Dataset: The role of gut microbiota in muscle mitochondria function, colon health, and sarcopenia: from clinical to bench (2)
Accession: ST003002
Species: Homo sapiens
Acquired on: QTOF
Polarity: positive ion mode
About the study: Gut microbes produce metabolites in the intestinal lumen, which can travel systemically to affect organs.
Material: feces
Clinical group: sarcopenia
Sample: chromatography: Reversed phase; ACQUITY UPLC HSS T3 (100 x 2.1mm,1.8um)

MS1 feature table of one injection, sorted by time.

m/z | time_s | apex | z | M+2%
124.076 | 50 | 3.9e2 | - | -
255.135 | 50 | 3.9e2 | - | -
320.144 | 50 | 3.2e2 | - | -
176.128 | 51 | 1.3e3 | - | -
246.109 | 51 | 1.3e3 | - | -
171.149 | 51 | 1.2e3 | - | -
215.139 | 51 | 1.0e3 | - | -
180.102 | 51 | 9.3e2 | - | -
171.113 | 51 | 7.9e2 | - | -
187.108 | 51 | 7.6e2 | - | -
226.108 | 51 | 6.6e2 | - | -
201.124 | 51 | 5.8e2 | - | -
245.112 | 51 | 5.6e2 | - | -
216.097 | 51 | 4.6e2 | - | -
124.039 | 51 | 4.4e2 | - | -
239.141 | 51 | 4.4e2 | - | -
197.128 | 51 | 4.0e2 | - | -
96.044 | 51 | 4.0e2 | - | -
110.061 | 51 | 3.8e2 | - | -
231.170 | 51 | 3.6e2 | - | -
185.129 | 51 | 3.6e2 | - | -
168.101 | 51 | 3.5e2 | - | -
245.151 | 51 | 1.8e3 | - | -
230.084 | 51 | 1.4e3 | - | -
227.138 | 51 | 1.3e3 | - | -
213.123 | 51 | 1.1e3 | - | -
174.112 | 51 | 1.0e3 | - | -
224.043 | 51 | 9.7e2 | - | -
210.112 | 51 | 9.3e2 | - | -
125.108 | 51 | 9.0e2 | - | -
103.040 | 51 | 7.4e2 | - | -
198.161 | 51 | 6.6e2 | - | -
178.086 | 51 | 5.9e2 | - | -
196.097 | 51 | 4.5e2 | - | -
302.135 | 51 | 4.0e2 | - | -
150.058 | 52 | 5.5e2 | - | -
170.081 | 52 | 4.5e2 | - | -
194.118 | 52 | 4.2e2 | - | -
154.096 | 52 | 3.5e2 | - | -
85.029 | 52 | 3.4e2 | - | -
274.069 | 53 | 1.2e3 | - | -
203.087 | 53 | 9.8e2 | - | -
117.022 | 53 | 9.6e2 | - | -
245.233 | 53 | 5.4e2 | - | -
240.181 | 53 | 5.1e2 | - | -
290.055 | 53 | 4.3e2 | - | -
305.021 | 53 | 1.8e3 | 1 | 25
116.977 | 53 | 1.4e3 | - | -
317.039 | 53 | 7.1e2 | - | -
130.513 | 53 | 5.8e2 | - | -
204.207 | 53 | 4.9e2 | - | -
296.083 | 53 | 2.9e2 | - | -
122.500 | 54 | 1.5e3 | - | -
81.991 | 54 | 1.4e3 | - | -
385.030 | 54 | 1.3e3 | - | -
74.479 | 54 | 1.2e3 | - | -
180.981 | 54 | 1.1e3 | - | -
256.965 | 54 | 9.8e2 | - | -
225.010 | 54 | 8.8e2 | - | -
416.978 | 54 | 8.5e2 | - | -
322.989 | 54 | 7.6e2 | - | -
138.000 | 54 | 7.3e2 | - | -
102.970 | 54 | 7.1e2 | - | -
338.965 | 54 | 6.1e2 | - | -
292.995 | 54 | 4.0e2 | - | -
336.974 | 54 | 3.8e2 | - | -
133.989 | 54 | 3.4e2 | - | -
84.960 | 54 | 3.3e2 | - | -
412.991 | 54 | 1.7e3 | - | -
112.112 | 54 | 1.5e3 | - | -
333.017 | 54 | 1.5e3 | - | -
83.494 | 54 | 1.3e3 | - | -
158.166 | 54 | 8.4e2 | - | -
112.087 | 54 | 8.3e2 | - | -
200.151 | 54 | 7.5e2 | - | -
73.975 | 54 | 6.7e2 | - | -
274.967 | 54 | 6.7e2 | - | -
278.953 | 54 | 4.7e2 | - | -
200.176 | 54 | 4.6e2 | - | -
131.009 | 54 | 3.5e2 | - | -
393.986 | 54 | 2.5e2 | - | -
122.002 | 55 | 1.0e3 | - | -
214.981 | 55 | 5.8e2 | - | -
62.991 | 55 | 4.0e2 | - | -
91.504 | 55 | 3.9e2 | - | -
50.973 | 55 | 3.2e2 | - | -
368.068 | 55 | 2.6e2 | - | -
223.096 | 55 | 6.0e2 | - | -
185.140 | 56 | 7.1e2 | - | -
162.149 | 56 | 5.0e2 | - | -
75.982 | 56 | 3.6e2 | - | -
216.978 | 56 | 2.8e2 | - | -
213.123 | 56 | 1.6e3 | - | -
124.076 | 56 | 9.3e2 | - | -
179.964 | 56 | 9.0e2 | - | -
51.477 | 56 | 7.9e2 | - | -
134.060 | 56 | 7.5e2 | - | -
273.145 | 56 | 3.6e2 | - | -
242.000 | 57 | 1.7e3 | - | -
351.975 | 57 | 1.2e3 | 1 | 26
243.134 | 57 | 8.4e2 | - | -
225.124 | 57 | 7.1e2 | - | -
246.181 | 57 | 5.5e2 | - | -
289.150 | 57 | 4.7e2 | - | -
317.170 | 57 | 4.7e2 | - | -
335.991 | 57 | 4.3e2 | - | -
243.998 | 57 | 3.6e2 | - | -
306.031 | 57 | 3.5e2 | - | -
163.987 | 57 | 3.5e2 | - | -
99.991 | 57 | 3.2e2 | - | -
287.244 | 57 | 1.5e3 | 1 | -
124.039 | 57 | 1.2e3 | - | -
194.962 | 57 | 8.9e2 | - | -
87.044 | 57 | 8.8e2 | - | -
98.497 | 57 | 7.8e2 | - | -
137.504 | 57 | 4.7e2 | - | -
166.135 | 57 | 4.7e2 | - | -
219.134 | 57 | 4.4e2 | - | -
113.071 | 57 | 4.4e2 | - | -
102.092 | 57 | 3.6e2 | - | -
134.118 | 57 | 3.4e2 | - | -
261.145 | 57 | 3.4e2 | - | -
131.089 | 57 | 2.9e2 | - | -
98.993 | 58 | 1.1e3 | - | -
100.076 | 58 | 1.0e3 | - | -
187.108 | 58 | 9.4e2 | - | -
183.113 | 58 | 8.8e2 | - | -
144.102 | 58 | 8.4e2 | - | -
195.160 | 58 | 7.1e2 | - | -
270.976 | 58 | 6.8e2 | - | -
159.113 | 58 | 6.5e2 | - | -
96.044 | 58 | 6.3e2 | - | -
196.957 | 58 | 4.6e2 | - | -
230.959 | 58 | 4.3e2 | - | -
165.103 | 58 | 3.7e2 | - | -
212.054 | 58 | 3.6e2 | - | -
78.014 | 58 | 3.6e2 | - | -
308.974 | 58 | 3.2e2 | - | -
133.032 | 58 | 2.8e2 | - | -
216.207 | 58 | 1.8e3 | - | -
105.982 | 58 | 1.4e3 | - | -
170.081 | 58 | 1.2e3 | - | -
61.012 | 58 | 1.1e3 | - | -
151.097 | 58 | 9.8e2 | - | -
227.139 | 58 | 9.5e2 | - | -
176.165 | 58 | 8.2e2 | - | -
65.994 | 58 | 7.0e2 | - | -
203.175 | 58 | 6.8e2 | - | -
157.097 | 58 | 6.4e2 | - | -
239.139 | 58 | 6.3e2 | - | -
123.092 | 58 | 6.0e2 | - | -
206.165 | 58 | 5.0e2 | - | -
98.470 | 58 | 4.0e2 | - | -
104.071 | 58 | 3.8e2 | - | -
91.481 | 58 | 3.6e2 | - | -
94.041 | 58 | 2.6e2 | - | -
287.977 | 58 | 2.6e2 | - | -
134.920 | 58 | 2.6e2 | - | -
130.123 | 59 | 1.7e3 | - | -
180.101 | 59 | 1.5e3 | - | -
110.060 | 59 | 1.3e3 | - | -
144.989 | 59 | 1.3e3 | - | -
329.988 | 59 | 1.2e3 | - | -
201.159 | 59 | 1.2e3 | - | -
209.964 | 59 | 9.9e2 | - | -
186.087 | 59 | 8.6e2 | - | -
130.050 | 59 | 6.2e2 | - | -
69.070 | 59 | 5.2e2 | - | -
102.055 | 59 | 4.8e2 | - | -
301.260 | 59 | 4.5e2 | - | -
249.979 | 59 | 4.3e2 | - | -
223.022 | 59 | 3.3e2 | - | -
154.097 | 59 | 1.1e3 | - | -
55.055 | 59 | 7.1e2 | - | -
150.951 | 59 | 7.0e2 | - | -
153.102 | 59 | 5.4e2 | - | -
168.065 | 59 | 4.5e2 | - | -
83.050 | 59 | 3.8e2 | - | -
148.971 | 59 | 3.6e2 | - | -
367.953 | 59 | 3.4e2 | - | -
138.092 | 59 | 2.8e2 | - | -
167.092 | 60 | 1.3e3 | - | -
168.099 | 61 | 1.0e3 | - | -
112.022 | 61 | 9.0e2 | - | -
117.055 | 61 | 6.8e2 | - | -
133.060 | 61 | 1.3e3 | - | -
126.037 | 61 | 1.2e3 | - | -
285.072 | 62 | 1.5e3 | - | -
87.100 | 62 | 4.1e2 | - | -
190.180 | 63 | 6.1e2 | - | -
171.149 | 64 | 1.5e3 | - | -
137.107 | 64 | 6.5e2 | - | -
167.118 | 64 | 5.4e2 | - | -
163.061 | 64 | 5.3e2 | - | -
150.951 | 64 | 3.6e2 | - | -
122.500 | 64 | 3.5e2 | - | -
98.496 | 64 | 3.5e2 | - | -
309.138 | 64 | 1.6e3 | - | -
188.074 | 64 | 1.6e3 | - | -
188.164 | 64 | 7.2e2 | - | -
